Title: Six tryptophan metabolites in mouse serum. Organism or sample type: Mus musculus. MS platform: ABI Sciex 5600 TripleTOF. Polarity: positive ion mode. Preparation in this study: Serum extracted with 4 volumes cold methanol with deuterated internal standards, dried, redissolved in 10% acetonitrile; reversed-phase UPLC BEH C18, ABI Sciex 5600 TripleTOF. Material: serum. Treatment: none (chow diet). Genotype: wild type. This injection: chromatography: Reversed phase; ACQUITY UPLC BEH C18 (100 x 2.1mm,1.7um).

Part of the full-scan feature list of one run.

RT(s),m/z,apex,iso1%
402,608.3362,4.1e2,-
402,552.2554,4.0e2,-
402,454.2840,3.8e2,36
402,650.8678,3.8e2,-
402,391.1910,3.3e2,-
402,997.5903,3.1e2,64
402,682.8616,2.9e2,-
402,714.4061,2.6e2,-
402,309.2024,2.2e2,-
402,190.9316,2.2e2,-
402,664.3808,2.0e2,-
404,245.1371,9.0e2,-
404,265.1031,2.6e2,-
404,68.9929,1.3e2,-
407,263.0853,1.8e3,-
407,305.1084,8.6e2,-
407,171.1000,1.1e2,-
409,509.8180,7.0e2,-
409,943.5532,6.8e2,60
409,706.3999,5.6e2,70
409,672.3708,4.5e2,-
409,727.4065,4.0e2,54
409,650.3856,3.2e2,-
409,515.8177,3.0e2,-
409,788.4607,2.8e2,-
409,735.4304,2.5e2,-
409,520.8104,2.1e2,-
409,371.1033,2.1e2,-
409,622.2136,2.1e2,-
412,587.3332,7.7e2,49
412,153.0898,6.8e2,-
412,565.3498,4.1e2,66
412,720.4089,3.8e2,-
412,705.4216,3.7e2,67
412,713.4045,3.4e2,-
412,644.3117,3.3e2,-
412,663.8723,3.2e2,-
412,738.3961,3.0e2,-
412,193.0825,3.0e2,-
412,564.3487,2.8e2,-
412,602.3360,2.6e2,-
412,483.2719,2.1e2,-
412,124.9638,2.0e2,-
412,816.4536,1.9e2,-
412,236.9380,1.8e2,-
412,185.1143,1.8e2,-
412,187.0955,1.7e2,-
412,163.0736,1.6e2,-
412,826.4698,1.6e2,-
412,186.9543,1.5e2,-
412,691.3965,1.4e2,-
412,149.0219,1.4e2,-
415,832.4859,9.1e2,-
415,405.7568,4.8e2,40
415,761.9313,4.5e2,74
415,719.4096,3.5e2,55
415,626.8827,3.0e2,68
415,251.1248,3.0e2,-
415,818.4712,2.7e2,-
415,730.9475,2.4e2,-
415,784.4493,2.2e2,-
415,894.0120,2.0e2,-
415,576.3482,1.6e2,-
415,762.1450,1.4e2,-
417,183.1002,1.2e3,-
417,137.0946,5.4e2,-
417,119.0846,2.8e2,-
417,444.3119,2.6e2,-
417,657.8723,2.5e2,111
417,165.0891,2.0e2,-
417,838.9691,1.6e2,-
417,580.3383,1.4e2,-
420,421.2378,2.0e3,20
420,259.1524,1.7e3,-
420,209.0775,5.3e2,-
420,173.0789,4.2e2,-
420,416.2811,3.5e2,-
420,151.0731,3.5e2,-
420,399.2557,3.1e2,-
420,991.7358,2.7e2,-
420,881.5990,2.6e2,-
420,991.6050,2.5e2,-
420,991.7937,2.5e2,-
420,933.2796,2.3e2,-
420,933.3421,2.0e2,-
420,782.9334,2.0e2,142
420,123.0789,1.7e2,-
422,158.9602,8.9e2,-
422,991.6733,3.8e2,-
422,817.9671,3.6e2,-
422,991.8607,3.0e2,-
422,225.1091,2.8e2,-
422,760.9541,1.8e2,-
422,507.6388,1.7e2,-
422,654.9053,1.5e2,-
422,414.2638,1.0e2,-
422,195.9107,9.2e1,-
422,55.9336,8.1e1,-
425,347.2021,1.6e3,17
425,642.8669,6.8e2,86
425,130.9653,6.6e2,-
425,167.1035,4.4e2,-
425,774.9371,2.7e2,58
425,881.5033,2.3e2,-
425,325.2198,2.3e2,-
425,60.0437,1.3e2,-
425,203.0505,1.2e2,-
425,69.9931,6.6e1,-
427,620.8850,3.4e2,61
427,461.2898,3.0e2,50
427,655.4012,1.9e2,-
427,55.0075,1.8e2,-
427,858.1690,1.6e2,-
427,236.1653,1.4e2,-
427,156.9648,9.2e1,-
427,98.9603,7.5e1,-
430,267.1186,2.0e3,15
430,290.1950,8.6e2,-
430,517.3247,4.9e2,-
430,227.1261,4.8e2,-
430,538.8068,4.3e2,-
430,594.3393,4.2e2,-
430,676.4184,4.1e2,85
430,245.1366,3.8e2,-
430,544.6631,3.6e2,78
430,572.3570,3.4e2,-
430,213.1104,3.3e2,-
430,335.0205,3.1e2,-
430,846.4976,2.9e2,-
430,581.6851,2.2e2,116
430,824.9717,2.2e2,-
430,887.0146,2.0e2,-
430,249.1834,1.9e2,-
430,122.0951,1.8e2,-
430,687.4116,1.8e2,-
430,361.1810,1.6e2,-
430,866.4555,1.5e2,-
430,682.4183,1.4e2,119
430,392.2854,1.2e2,-
430,451.2791,1.1e2,-
430,527.8129,1.1e2,-
430,307.0821,1.0e2,-
430,82.9958,9.7e1,-
430,550.3452,9.2e1,-
430,205.0855,8.9e1,-
433,539.3028,9.6e2,-
433,243.0996,9.4e2,-
433,436.1570,8.5e2,-
433,698.4001,6.7e2,105
433,513.0678,5.7e2,-
433,768.9366,3.6e2,-
433,872.9986,3.3e2,95
433,830.9749,2.8e2,-
433,618.7051,2.6e2,121
433,713.9063,2.4e2,-
433,516.8248,2.4e2,-
433,839.4739,1.5e2,-
433,692.4156,1.4e2,-
435,753.9345,7.8e2,75
435,177.0886,5.0e2,-
435,929.0391,2.4e2,103
435,731.9524,2.4e2,76
435,281.1382,1.0e2,-
438,465.2642,1.5e3,23
438,886.0089,2.3e2,135
438,766.4673,2.1e2,-
438,787.4800,1.9e2,-
438,61.0391,1.6e2,-
438,291.1179,1.2e2,-
438,71.9284,9.9e1,-
440,809.4678,8.5e2,95
440,269.1346,5.6e2,-
440,941.5383,3.2e2,-
440,594.8428,2.7e2,-
440,488.3043,2.3e2,-
440,525.3258,2.2e2,102
440,788.4520,1.9e2,-
440,83.9960,1.4e2,-
440,636.0548,1.1e2,-
443,130.0642,8.5e2,-
443,730.1088,5.6e2,-
443,655.7297,3.8e2,85
443,627.8925,3.8e2,109
443,984.5680,3.6e2,-
443,997.0758,2.7e2,-
443,613.3773,1.8e2,-
443,793.9912,1.1e2,-
446,826.4797,2.7e2,-
448,865.0025,9.8e2,93
448,301.1168,6.9e2,-
448,936.0392,6.2e2,77
448,599.7052,4.6e2,-
448,730.4401,3.6e2,-
448,562.3497,3.3e2,-
448,53.0128,3.3e2,-
448,949.5421,3.2e2,93
451,391.2278,1.4e3,22
451,267.1192,1.4e3,-
451,705.4075,1.3e3,60
451,920.5350,1.1e3,129
451,760.9429,1.1e3,85
451,976.0645,9.1e2,116
451,880.0049,6.4e2,100
451,944.5426,6.4e2,-
451,767.4611,4.9e2,-
451,899.5258,4.4e2,-
451,997.5742,4.0e2,-
451,854.9983,3.7e2,-
451,955.0461,2.9e2,-
453,872.0086,8.8e2,59
453,928.0465,8.8e2,-
453,841.1792,8.0e2,-
453,991.0747,7.7e2,-
453,253.1406,6.1e2,-
453,803.8216,5.2e2,89
453,746.7895,2.3e2,-
456,509.2907,1.8e3,-
456,816.4747,1.2e3,-
456,155.1051,6.2e2,-
456,281.1347,5.0e2,-
456,391.2817,4.8e2,-
456,636.3924,4.8e2,-
456,673.7578,4.4e2,-
456,189.0874,4.0e2,-
456,824.9749,3.5e2,-
459,915.5467,5.9e2,-
459,835.5127,3.9e2,-
459,771.4675,3.2e2,-
461,278.1945,2.0e3,-
461,197.1151,1.8e3,-
461,257.1240,1.3e3,-
461,927.5384,9.2e2,-
461,841.5138,7.0e2,-
461,714.4329,6.8e2,-
461,900.5159,6.5e2,-
461,784.4812,6.3e2,-
461,604.0433,5.9e2,154
461,770.2198,4.6e2,-
461,751.4550,4.3e2,-
461,738.4505,3.5e2,-
464,816.9763,1.5e3,-
464,789.4910,1.5e3,-
464,983.0764,1.4e3,74
464,927.5536,1.3e3,-
464,872.5078,1.1e3,-
464,794.4892,1.0e3,-
464,742.4505,1.0e3,-
464,928.5390,9.7e2,-
464,797.4863,8.1e2,51
464,880.7797,8.0e2,-
464,956.5768,7.3e2,-
464,821.5059,5.8e2,-
464,752.1364,5.5e2,-
464,889.5329,5.5e2,-
464,567.0224,5.2e2,84
464,96.9599,5.1e2,-
464,908.5507,5.1e2,-
464,766.4602,4.7e2,-
464,747.4610,4.6e2,-
464,849.0146,3.9e2,-
464,843.4880,3.9e2,-
466,641.0655,7.3e2,100
466,715.4441,6.8e2,-
466,413.2668,4.4e2,-
466,796.4782,4.2e2,-
466,964.0836,4.0e2,-
466,762.4499,3.4e2,-
466,825.8341,3.3e2,117
469,553.3151,6.7e2,-
469,936.5683,5.9e2,83
469,678.4253,3.4e2,-
471,991.2184,2.1e3,-
471,786.9839,8.3e2,-
471,752.4694,5.1e2,82
471,881.0359,4.2e2,149
471,811.4871,3.9e2,-
471,893.7957,3.2e2,-
471,223.1316,2.1e2,-
474,964.3361,7.1e2,-
474,964.5813,6.2e2,-
474,863.5280,5.5e2,-
474,361.2187,5.3e2,-
474,991.5742,5.1e2,-
474,932.5705,5.0e2,-
474,853.0179,4.8e2,129
474,877.5296,4.7e2,-
474,755.2169,4.5e2,-
474,893.5411,4.0e2,-
474,911.5462,3.8e2,71
474,921.8121,3.8e2,83
474,786.4800,3.7e2,-
474,789.8228,3.4e2,-
474,963.5900,3.4e2,-
474,816.4927,3.3e2,-
474,866.2865,3.2e2,118
474,991.8571,3.1e2,187
474,813.9973,2.9e2,-
474,831.5059,2.6e2,-
474,988.1051,2.5e2,-
474,838.3076,2.1e2,-
477,900.5530,5.3e2,84
477,922.5495,4.9e2,-
477,811.2506,3.8e2,-
477,838.7657,3.8e2,-
477,952.5778,3.4e2,-
477,959.8929,3.3e2,-
477,954.5670,2.7e2,-
477,730.9515,2.4e2,-
479,885.5194,5.3e2,-
479,944.5658,4.2e2,-
479,883.5336,3.4e2,-
479,841.7636,2.8e2,-
479,61.0389,1.3e2,-
482,479.2800,1.2e3,-
482,977.5982,6.0e2,84
482,996.5883,5.3e2,-
482,894.5472,5.3e2,-
482,905.5502,5.0e2,-
482,814.2532,4.8e2,104
482,974.5984,4.8e2,-
482,979.5822,4.6e2,-
482,869.7873,4.3e2,100
482,959.5658,4.3e2,-
482,904.9524,4.2e2,-
482,922.0647,4.1e2,-
482,996.9186,3.7e2,-
482,894.7997,3.7e2,-
482,919.5415,3.7e2,-
482,988.6008,3.6e2,-
482,731.1991,3.6e2,-
482,980.5998,3.6e2,-
482,949.8321,3.6e2,-
482,758.9693,3.5e2,-
482,938.5768,3.3e2,-
482,703.4358,3.3e2,-
482,856.5177,3.3e2,-
482,950.0817,3.0e2,-
482,876.5319,3.0e2,-
482,928.3109,2.7e2,-
482,927.3673,2.7e2,-
482,900.8908,2.7e2,-
482,759.2166,2.4e2,-
482,967.3445,2.1e2,-
482,986.8446,1.7e2,-
484,949.5790,5.7e2,-
484,974.5839,4.5e2,59
484,870.0362,4.3e2,92
484,842.0168,4.3e2,123
484,814.4995,4.3e2,-
484,925.3181,4.1e2,91
484,838.5132,4.0e2,-
484,928.5594,3.0e2,-
484,994.4027,3.0e2,-
484,977.3546,2.7e2,-
484,971.3837,2.7e2,-
484,845.5135,2.2e2,-
484,980.3470,1.7e2,-
484,122.0956,1.6e2,-
487,466.2584,1.3e3,-
487,971.7993,7.5e2,-
487,484.2698,7.3e2,-
487,915.5525,4.3e2,-
487,980.8495,4.1e2,115
487,842.2702,4.0e2,82
487,953.3366,3.9e2,94
487,927.1651,3.8e2,-
487,953.0847,3.8e2,156
487,502.2786,3.8e2,-
487,897.5502,3.6e2,143
487,860.5186,3.5e2,-
487,985.1008,3.2e2,-
487,915.7641,3.2e2,-
487,926.0703,3.1e2,-
487,999.5994,2.9e2,-
487,972.1854,2.6e2,-
487,903.5496,2.1e2,-
487,858.5124,1.8e2,-
487,122.9631,1.6e2,-
490,925.5680,5.7e2,-
490,959.5797,4.0e2,94
490,990.8100,3.6e2,-
490,897.8022,3.5e2,-
490,981.1009,3.4e2,125
490,969.5823,2.9e2,-
490,873.5323,2.8e2,-
490,921.5732,2.4e2,-
490,972.0735,1.7e2,176
490,873.7328,1.7e2,-
492,982.8070,2.3e2,-
495,516.2959,7.3e2,-
495,985.5988,5.0e2,-
495,918.7664,4.4e2,-
495,982.4076,3.9e2,-
495,995.1084,3.5e2,110
495,851.9285,3.5e2,-
495,940.7803,3.5e2,-
495,990.6006,3.3e2,-
495,940.3718,3.2e2,-
495,991.7680,2.8e2,-
495,895.9501,2.7e2,-
